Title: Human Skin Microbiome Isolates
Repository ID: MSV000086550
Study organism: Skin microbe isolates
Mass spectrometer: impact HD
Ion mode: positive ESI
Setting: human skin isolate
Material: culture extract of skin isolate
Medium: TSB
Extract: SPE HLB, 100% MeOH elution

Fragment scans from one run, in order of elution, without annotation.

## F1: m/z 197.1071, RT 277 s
70.026;43 / 72.042;23 / 95.015;19 / 98.026;35 / 98.941;9 / 100.041;14 / 108.035;4 / 111.014;6 / 111.996;6 / 113.039;5 / 121.000;16 / 124.082;47 / 137.041;10 / 141.110;13 / 149.032;12 / 152.079;4 / 153.039;21 / 154.047;100 / 155.051;6 / 169.108;42 / 180.079;5 / 197.105;34

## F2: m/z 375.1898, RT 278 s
126.991;3 / 130.973;3 / 138.993;4 / 149.069;2 / 154.990;6 / 179.029;11 / 194.053;3 / 195.062;5 / 211.058;21 / 212.062;4 / 287.095;4 / 302.120;10 / 315.127;2 / 319.124;12 / 320.130;3 / 343.162;77 / 344.166;22 / 345.165;5 / 358.186;100 / 359.190;31 / 360.185;8 / 375.190;90

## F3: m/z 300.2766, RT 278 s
70.026;1 / 88.040;1 / 95.051;1 / 98.941;1 / 100.042;4 / 112.958;1 / 130.972;3 / 148.984;1 / 179.029;1 / 195.065;1 / 211.057;1 / 223.029;1 / 238.057;1 / 254.231;1 / 255.239;6 / 256.244;1 / 270.264;15 / 271.269;1 / 272.269;1 / 281.060;1 / 285.285;1 / 300.276;100

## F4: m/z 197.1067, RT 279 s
70.026;50 / 72.042;25 / 95.017;12 / 98.026;76 / 98.940;11 / 100.042;22 / 111.993;6 / 116.962;5 / 120.997;16 / 124.082;69 / 125.087;8 / 134.967;8 / 137.042;11 / 141.109;8 / 152.078;6 / 153.039;30 / 154.048;100 / 155.052;10 / 169.108;42 / 170.111;5 / 180.077;16 / 197.106;45

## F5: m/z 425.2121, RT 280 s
84.044;4 / 98.942;5 / 110.039;5 / 112.959;6 / 130.972;40 / 148.984;28 / 166.998;12 / 167.034;9 / 185.047;15 / 186.055;4 / 195.035;4 / 211.124;4 / 213.045;15 / 248.100;15 / 249.106;4 / 266.113;100 / 267.115;23 / 268.117;5 / 280.130;11 / 294.108;5 / 413.970;6 / 423.224;3

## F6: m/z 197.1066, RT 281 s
70.026;43 / 71.030;4 / 72.043;14 / 95.014;6 / 98.026;57 / 98.942;7 / 100.042;16 / 111.997;11 / 123.061;4 / 124.081;49 / 126.050;6 / 127.054;4 / 130.972;4 / 137.042;9 / 141.111;6 / 152.081;7 / 153.040;34 / 154.047;100 / 155.054;6 / 169.109;30 / 180.076;5 / 197.107;42

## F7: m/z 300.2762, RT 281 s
88.039;1 / 100.042;3 / 113.028;2 / 120.054;2 / 130.970;2 / 255.235;3 / 270.263;19 / 271.267;4 / 281.063;2 / 284.280;2 / 300.275;100

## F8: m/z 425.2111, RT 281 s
70.027;8 / 98.940;7 / 110.037;6 / 112.957;16 / 130.972;82 / 131.975;6 / 148.985;55 / 155.055;6 / 166.997;27 / 167.036;6 / 185.048;29 / 213.045;32 / 223.030;7 / 248.101;18 / 266.112;100 / 267.114;20 / 269.918;6 / 289.930;7 / 331.942;7 / 373.957;6 / 393.961;13 / 415.965;10

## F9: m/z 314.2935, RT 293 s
100.043;3 / 130.974;1 / 187.007;2 / 187.093;1 / 223.030;2 / 225.019;1 / 269.256;7 / 284.280;12 / 285.281;3 / 314.293;100

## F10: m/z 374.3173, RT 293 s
69.029;1 / 84.044;2 / 95.051;2 / 110.038;2 / 112.958;2 / 130.972;10 / 148.985;10 / 156.053;1 / 166.998;4 / 223.030;4 / 255.215;100 / 256.219;24 / 257.221;2 / 374.323;2

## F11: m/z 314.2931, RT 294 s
81.034;1 / 95.053;1 / 100.043;5 / 114.061;1 / 130.971;2 / 166.998;2 / 187.010;1 / 187.090;2 / 205.019;3 / 269.257;7 / 270.256;2 / 284.280;17 / 285.285;2 / 314.293;100

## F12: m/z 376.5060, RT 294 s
110.040;2 / 112.959;3 / 120.051;6 / 130.973;15 / 148.985;9 / 166.996;8 / 211.123;3 / 223.030;13 / 255.216;100 / 256.219;10 / 284.995;2 / 318.230;7 / 320.241;5 / 359.195;2 / 374.317;8

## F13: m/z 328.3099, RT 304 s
88.038;1 / 100.046;2 / 130.972;1 / 148.984;1 / 156.114;2 / 283.271;3 / 298.297;15 / 299.301;3 / 319.084;1 / 328.310;100

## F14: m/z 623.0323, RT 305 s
269.922;5 / 287.933;6 / 289.930;9 / 290.913;5 / 291.924;5 / 329.947;5 / 331.943;14 / 351.950;10 / 353.946;6 / 373.955;5 / 393.963;27 / 395.959;5 / 413.969;16 / 415.966;15 / 455.983;21 / 457.979;7 / 475.989;25 / 477.985;40 / 540.004;100 / 541.008;9 / 558.015;33 / 623.032;82

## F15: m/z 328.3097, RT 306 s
100.044;4 / 120.053;3 / 130.972;3 / 148.986;2 / 283.273;3 / 298.300;10 / 299.297;4 / 328.309;100

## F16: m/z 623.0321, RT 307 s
269.923;4 / 287.934;5 / 289.929;8 / 290.914;4 / 291.924;5 / 329.946;5 / 331.942;14 / 333.938;4 / 351.951;10 / 353.947;5 / 393.963;25 / 395.957;5 / 413.969;17 / 415.965;14 / 455.982;22 / 457.977;7 / 475.989;26 / 477.984;40 / 540.004;100 / 541.006;10 / 558.014;35 / 623.031;82

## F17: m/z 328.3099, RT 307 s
100.042;4 / 148.991;2 / 283.271;4 / 298.296;16 / 299.300;3 / 312.313;2 / 328.310;100

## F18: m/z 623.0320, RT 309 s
125.961;4 / 269.922;5 / 287.933;5 / 289.928;7 / 290.915;5 / 311.935;4 / 331.942;14 / 351.949;9 / 353.944;4 / 373.955;4 / 393.963;23 / 413.970;16 / 415.966;13 / 455.981;20 / 457.978;7 / 475.989;24 / 477.984;42 / 478.980;4 / 540.004;100 / 541.006;9 / 558.015;34 / 623.031;81

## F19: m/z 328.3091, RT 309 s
76.969;4 / 100.042;6 / 130.970;7 / 298.296;8 / 299.306;5 / 328.309;100

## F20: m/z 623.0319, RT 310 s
269.922;5 / 287.933;6 / 289.930;8 / 290.915;6 / 329.947;5 / 331.943;13 / 333.939;4 / 351.950;10 / 353.945;5 / 373.956;5 / 393.963;26 / 395.959;5 / 413.970;16 / 415.966;13 / 455.982;22 / 457.978;7 / 475.988;24 / 477.985;37 / 540.004;100 / 541.007;8 / 558.015;34 / 623.031;76

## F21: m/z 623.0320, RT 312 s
269.922;5 / 287.934;5 / 289.930;7 / 290.915;5 / 291.925;5 / 329.947;5 / 331.943;13 / 333.938;4 / 351.950;10 / 353.945;5 / 373.955;4 / 393.963;25 / 413.970;16 / 415.965;14 / 455.983;22 / 457.978;7 / 475.989;25 / 477.985;41 / 540.003;100 / 541.007;11 / 558.015;35 / 623.032;80

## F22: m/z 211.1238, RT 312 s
70.026;59 / 71.028;6 / 82.943;8 / 86.060;22 / 92.984;7 / 98.025;65 / 110.029;12 / 114.060;31 / 125.041;7 / 126.096;6 / 127.055;6 / 130.974;9 / 138.100;71 / 150.033;12 / 153.042;17 / 154.048;100 / 155.047;10 / 155.130;16 / 166.100;11 / 183.125;24 / 184.130;6 / 211.124;64

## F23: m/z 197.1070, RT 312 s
70.027;24 / 72.041;19 / 91.020;7 / 98.027;45 / 99.029;5 / 100.041;12 / 109.044;7 / 124.082;49 / 125.040;6 / 126.049;7 / 130.972;5 / 134.977;5 / 137.043;6 / 141.111;9 / 152.084;7 / 153.039;10 / 154.047;100 / 155.053;8 / 169.110;30 / 195.093;8 / 197.107;43

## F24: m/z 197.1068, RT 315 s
70.026;34 / 72.041;11 / 98.026;67 / 98.939;5 / 100.042;8 / 110.028;6 / 111.995;6 / 112.079;5 / 124.082;41 / 137.041;6 / 141.112;19 / 152.082;8 / 153.041;8 / 154.048;100 / 154.132;5 / 155.048;4 / 169.109;27 / 180.076;8 / 197.105;32

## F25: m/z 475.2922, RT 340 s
147.091;2 / 174.990;2 / 251.030;100 / 252.033;11 / 269.042;3 / 307.097;92 / 308.101;18 / 309.102;4 / 325.111;2 / 363.162;66 / 364.166;23 / 365.171;1 / 381.174;1 / 419.226;3 / 420.227;2 / 475.294;1

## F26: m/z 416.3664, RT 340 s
88.041;8 / 114.060;9 / 119.053;9 / 129.073;7 / 132.073;70 / 150.088;6 / 251.031;24 / 283.247;11 / 307.094;8 / 311.283;100 / 312.285;20 / 313.293;5 / 416.365;17

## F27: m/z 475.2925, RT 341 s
147.090;3 / 251.030;100 / 252.034;17 / 253.038;1 / 269.044;2 / 307.097;77 / 308.100;18 / 309.108;1 / 325.107;2 / 363.161;61 / 364.167;17 / 365.166;1 / 381.170;1 / 419.226;3

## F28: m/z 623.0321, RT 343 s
125.963;4 / 269.921;4 / 287.934;5 / 289.930;7 / 290.914;6 / 291.925;5 / 329.948;5 / 331.943;14 / 351.950;8 / 352.936;4 / 353.948;5 / 393.963;24 / 413.971;16 / 415.966;13 / 455.982;23 / 457.978;8 / 475.989;23 / 477.985;40 / 540.003;100 / 541.007;9 / 558.015;32 / 623.031;75

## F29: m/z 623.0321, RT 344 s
125.962;5 / 269.922;5 / 289.929;9 / 290.914;5 / 291.925;5 / 329.947;5 / 331.943;15 / 351.950;11 / 353.947;6 / 373.955;5 / 393.963;27 / 395.959;5 / 413.970;18 / 415.966;16 / 455.981;22 / 457.978;7 / 475.989;25 / 477.985;42 / 540.003;100 / 541.006;9 / 558.015;34 / 623.032;82

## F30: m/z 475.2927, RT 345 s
136.048;5 / 251.029;100 / 252.033;26 / 307.097;96 / 308.102;25 / 309.101;5 / 363.164;70 / 364.166;29

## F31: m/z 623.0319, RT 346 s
125.962;5 / 269.922;5 / 274.918;4 / 287.933;5 / 289.929;8 / 329.947;4 / 331.943;12 / 333.938;5 / 351.950;10 / 353.945;6 / 373.955;5 / 393.963;29 / 413.970;15 / 415.966;15 / 455.983;21 / 457.978;8 / 475.990;23 / 477.984;39 / 540.003;100 / 541.007;10 / 558.015;33 / 623.032;80

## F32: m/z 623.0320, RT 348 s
269.921;6 / 289.929;8 / 290.913;6 / 291.925;4 / 329.948;5 / 331.943;14 / 351.951;11 / 353.946;6 / 373.955;6 / 393.963;24 / 395.959;5 / 411.975;4 / 413.971;17 / 415.966;15 / 455.982;19 / 457.978;6 / 475.989;24 / 477.984;38 / 540.004;100 / 541.005;8 / 558.014;31 / 623.032;78

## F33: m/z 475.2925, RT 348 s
174.990;5 / 251.031;100 / 252.032;14 / 299.048;3 / 307.097;96 / 308.100;16 / 325.111;3 / 363.162;58 / 364.168;35 / 365.172;4 / 419.225;4

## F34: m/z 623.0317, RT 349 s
125.962;4 / 269.921;5 / 287.934;5 / 289.930;8 / 291.924;6 / 329.947;5 / 331.943;13 / 351.950;10 / 353.945;6 / 373.956;5 / 393.962;25 / 395.959;4 / 413.971;16 / 415.965;16 / 455.982;23 / 457.978;6 / 475.988;25 / 477.985;41 / 540.004;100 / 541.006;10 / 558.015;34 / 623.032;81

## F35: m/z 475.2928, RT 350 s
147.089;3 / 251.029;100 / 252.034;12 / 253.040;2 / 307.097;80 / 308.098;15 / 309.101;2 / 325.108;3 / 363.162;64 / 364.167;16 / 365.169;2 / 381.175;2 / 419.226;3 / 420.234;2

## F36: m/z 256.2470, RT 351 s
88.040;16 / 97.067;2 / 102.060;8 / 116.075;4 / 130.093;4 / 130.972;3 / 144.110;4 / 155.031;3 / 195.094;2 / 200.180;2 / 256.247;100

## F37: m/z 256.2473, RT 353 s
74.022;3 / 88.040;14 / 93.034;3 / 102.057;9 / 116.078;6 / 130.093;5 / 131.978;3 / 148.983;3 / 256.247;100

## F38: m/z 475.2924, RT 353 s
147.089;2 / 174.996;2 / 251.030;100 / 252.033;12 / 269.044;2 / 307.096;78 / 308.101;15 / 309.106;2 / 357.166;2 / 363.162;53 / 364.166;14 / 365.165;2 / 419.228;3

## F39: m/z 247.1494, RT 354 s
70.025;7 / 98.027;10 / 103.022;9 / 107.023;5 / 120.049;25 / 124.057;100 / 148.061;15 / 154.048;21 / 165.088;5

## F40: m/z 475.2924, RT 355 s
251.030;100 / 252.033;20 / 253.034;4 / 269.046;3 / 307.097;77 / 308.100;23 / 309.102;3 / 363.162;65 / 364.165;15 / 419.230;3

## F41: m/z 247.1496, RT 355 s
83.025;8 / 98.027;7 / 103.021;11 / 107.027;10 / 120.050;35 / 124.056;100 / 148.058;17 / 153.037;5 / 154.047;15 / 165.088;7 / 172.089;7

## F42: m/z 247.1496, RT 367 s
70.027;5 / 98.025;14 / 103.023;6 / 107.029;11 / 120.051;29 / 124.057;100 / 125.061;13 / 148.061;32 / 154.047;15 / 165.090;6 / 172.086;5 / 217.115;7

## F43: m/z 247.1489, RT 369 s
98.024;9 / 103.021;4 / 107.028;6 / 120.050;29 / 124.057;100 / 125.060;8 / 148.059;23 / 154.047;19 / 165.087;10 / 172.087;5

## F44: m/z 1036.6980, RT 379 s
199.158;12 / 227.157;27 / 338.222;12 / 340.250;14 / 342.194;24 / 451.311;13 / 455.283;64 / 456.289;16 / 469.323;20 / 483.336;12 / 568.366;14 / 582.414;25 / 584.419;11 / 685.448;59 / 686.447;14 / 695.493;14 / 699.465;55 / 700.468;22 / 905.601;12 / 923.606;13 / 924.619;15 / 1036.701;100

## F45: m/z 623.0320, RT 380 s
269.923;6 / 287.936;4 / 289.929;10 / 291.924;4 / 311.934;4 / 329.948;4 / 331.943;12 / 351.950;11 / 353.947;4 / 373.956;4 / 393.962;25 / 395.959;4 / 413.970;15 / 415.965;14 / 455.983;21 / 457.977;6 / 475.990;24 / 477.985;40 / 540.004;100 / 541.008;10 / 558.015;36 / 623.032;78

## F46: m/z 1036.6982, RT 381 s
86.061;14 / 199.160;13 / 227.156;26 / 229.100;14 / 342.192;46 / 451.310;14 / 455.282;66 / 456.284;14 / 465.326;17 / 469.323;12 / 483.341;23 / 564.406;12 / 568.377;13 / 582.414;29 / 596.429;18 / 685.450;91 / 686.452;24 / 697.446;12 / 699.470;40 / 700.470;16 / 1018.693;15 / 1036.698;100

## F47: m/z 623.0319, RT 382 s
269.922;5 / 289.928;8 / 290.914;5 / 291.924;4 / 329.946;5 / 331.943;13 / 351.950;9 / 353.945;5 / 373.954;4 / 393.963;27 / 395.960;5 / 413.970;17 / 415.965;13 / 455.982;20 / 457.978;7 / 475.988;22 / 477.985;37 / 478.981;4 / 540.003;100 / 541.006;10 / 558.015;32 / 623.031;78

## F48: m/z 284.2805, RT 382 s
74.024;3 / 88.040;12 / 95.052;3 / 97.031;3 / 102.058;7 / 116.077;7 / 130.093;5 / 284.280;100

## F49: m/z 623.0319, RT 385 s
269.922;5 / 287.934;4 / 289.930;8 / 290.914;6 / 331.942;12 / 333.938;5 / 349.955;4 / 351.949;9 / 353.944;5 / 373.956;5 / 393.962;23 / 395.959;5 / 413.970;14 / 415.965;14 / 455.983;22 / 457.979;6 / 475.990;25 / 477.985;40 / 540.004;100 / 541.007;9 / 558.016;33 / 623.031;79

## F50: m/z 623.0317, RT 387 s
125.962;5 / 269.921;4 / 287.933;4 / 289.931;7 / 290.913;6 / 291.925;5 / 329.947;4 / 331.944;15 / 351.951;10 / 353.945;5 / 393.963;26 / 413.970;15 / 415.966;13 / 455.982;21 / 457.979;6 / 475.990;25 / 477.986;40 / 478.982;4 / 540.004;100 / 541.008;11 / 558.015;33 / 623.031;76

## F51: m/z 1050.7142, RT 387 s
199.159;15 / 227.157;29 / 229.099;18 / 245.168;13 / 342.192;38 / 352.238;28 / 370.249;19 / 455.281;69 / 456.283;13 / 465.327;18 / 483.338;33 / 568.369;20 / 578.417;15 / 596.428;36 / 681.453;13 / 699.468;100 / 700.469;32 / 709.514;15 / 937.627;18 / 938.630;13 / 1032.698;13 / 1050.714;76

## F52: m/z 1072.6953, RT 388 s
828.522;1 / 1072.697;100

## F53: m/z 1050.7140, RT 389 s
86.060;13 / 199.158;11 / 227.158;24 / 342.193;31 / 352.238;20 / 370.248;18 / 409.273;17 / 455.281;60 / 456.285;20 / 465.328;23 / 483.338;36 / 568.371;19 / 578.414;12 / 586.385;13 / 596.423;37 / 681.452;13 / 699.468;100 / 700.471;43 / 701.475;13 / 709.514;20 / 937.631;22 / 1050.715;76

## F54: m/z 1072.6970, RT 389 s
523.457;1 / 966.421;1 / 1072.695;100

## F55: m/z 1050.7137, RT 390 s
86.061;17 / 227.156;50 / 245.167;16 / 342.193;46 / 352.237;27 / 360.205;14 / 370.248;17 / 455.281;87 / 456.284;18 / 465.330;25 / 473.292;15 / 483.340;35 / 568.366;19 / 578.409;16 / 596.426;39 / 699.466;94 / 700.468;45 / 709.510;20 / 824.537;16 / 937.627;20 / 1032.706;18 / 1050.714;100

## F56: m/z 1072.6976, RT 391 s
1072.695;100

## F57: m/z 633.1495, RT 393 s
149.018;5 / 223.045;6 / 225.038;12 / 227.017;5 / 267.980;4 / 281.046;6 / 284.994;9 / 285.995;5 / 286.992;12 / 299.046;10 / 300.049;11 / 301.044;7 / 355.059;12 / 356.057;14 / 357.059;19 / 358.061;7 / 361.018;6 / 374.089;5 / 633.152;100

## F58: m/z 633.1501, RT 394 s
223.044;11 / 224.046;7 / 225.025;13 / 226.030;5 / 266.981;5 / 281.034;4 / 284.998;8 / 285.996;7 / 286.995;6 / 299.049;10 / 300.047;6 / 301.049;10 / 303.002;4 / 343.004;6 / 355.059;17 / 356.058;10 / 357.056;23 / 358.059;7 / 359.017;5 / 360.022;5 / 361.016;8 / 633.150;100

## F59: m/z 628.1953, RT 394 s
73.008;8 / 223.045;65 / 224.045;14 / 225.024;40 / 266.984;17 / 281.038;14 / 284.995;51 / 285.998;12 / 286.991;8 / 299.050;55 / 300.051;19 / 341.011;9 / 355.060;100 / 356.061;36 / 357.058;33 / 359.018;34 / 360.018;10 / 361.017;10 / 371.091;20 / 373.084;8 / 429.083;11 / 625.039;14

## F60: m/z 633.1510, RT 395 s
131.017;5 / 149.016;6 / 223.046;19 / 224.042;7 / 225.022;13 / 225.042;11 / 284.994;13 / 285.997;7 / 286.996;16 / 299.048;14 / 300.045;11 / 301.049;14 / 343.006;5 / 355.061;14 / 356.062;21 / 357.060;44 / 358.062;7 / 359.018;9 / 361.016;9 / 375.071;4 / 431.078;5 / 633.152;100

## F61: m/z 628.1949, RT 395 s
73.008;6 / 167.031;7 / 223.044;39 / 224.045;7 / 225.024;31 / 227.013;7 / 266.981;10 / 281.037;14 / 284.995;47 / 285.997;15 / 286.994;9 / 299.049;45 / 300.048;20 / 355.060;100 / 356.061;44 / 357.058;16 / 359.018;19 / 360.017;7 / 361.015;9 / 371.092;21 / 372.094;7 / 625.038;23

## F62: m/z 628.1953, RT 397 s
73.009;11 / 167.032;11 / 207.013;12 / 223.045;60 / 224.044;13 / 225.026;31 / 266.986;20 / 281.037;14 / 284.997;57 / 285.996;19 / 286.993;9 / 299.049;70 / 300.049;19 / 301.047;10 / 355.059;100 / 356.060;40 / 357.051;11 / 359.018;33 / 360.018;10 / 371.088;15 / 372.093;9 / 625.033;23

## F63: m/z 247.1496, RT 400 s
83.024;2 / 98.027;3 / 103.020;3 / 107.028;12 / 120.050;14 / 121.052;3 / 123.037;2 / 124.057;100 / 125.061;4 / 148.058;20 / 149.061;2 / 154.048;10 / 165.089;6 / 189.092;4 / 206.118;2
